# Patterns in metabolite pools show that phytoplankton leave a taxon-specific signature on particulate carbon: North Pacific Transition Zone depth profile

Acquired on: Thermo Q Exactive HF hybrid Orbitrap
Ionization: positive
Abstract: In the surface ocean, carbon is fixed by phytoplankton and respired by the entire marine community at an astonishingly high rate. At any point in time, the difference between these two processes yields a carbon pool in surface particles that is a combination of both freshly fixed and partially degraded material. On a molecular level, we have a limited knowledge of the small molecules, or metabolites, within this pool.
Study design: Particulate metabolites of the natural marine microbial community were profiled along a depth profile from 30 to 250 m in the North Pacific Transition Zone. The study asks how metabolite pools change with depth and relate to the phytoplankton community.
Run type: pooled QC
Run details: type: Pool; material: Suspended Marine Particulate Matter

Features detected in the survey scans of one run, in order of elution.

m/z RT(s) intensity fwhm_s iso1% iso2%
284.197 241 4.1e4 40 - -
60.082 241 3.6e4 95 - -
126.086 242 4.3e4 125 - -
258.170 242 3.5e4 13 - -
274.057 244 3.8e4 115 - -
329.125 244 3.0e4 19 - -
150.091 245 4.0e4 133 - -
226.108 245 3.6e4 101 - -
323.175 245 3.2e4 20 - -
259.255 246 3.4e4 39 - -
127.033 247 2.4e5 39 - -
289.122 247 4.0e4 50 - -
297.181 248 4.9e4 22 - -
362.067 248 3.7e4 95 - -
100.051 248 3.2e4 55 - -
143.067 248 3.2e4 38 - -
115.087 248 1.5e5 12 - -
215.068 251 1.4e5 39 - -
215.106 251 5.4e4 11 - -
64.065 251 3.0e4 43 - -
216.060 252 8.8e4 38 - -
111.075 252 4.1e4 17 - -
399.394 252 3.4e4 17 - -
120.102 253 5.9e4 8 - -
201.113 253 3.1e4 21 - -
85.040 254 8.7e4 17 - -
146.093 255 4.8e4 19 - -
225.123 258 3.6e4 46 - -
167.101 258 3.0e4 12 - -
127.123 259 3.9e4 13 - -
179.126 259 3.7e4 60 - -
115.123 259 3.2e4 71 - -
284.197 259 3.0e4 6 - -
383.153 260 2.6e5 24 17 -
374.229 260 3.2e4 30 - -
157.170 261 1.1e5 102 - -
209.103 261 3.7e4 56 - -
89.035 261 3.1e4 63 - -
276.090 262 8.7e4 16 - -
112.062 266 5.6e4 14 - -
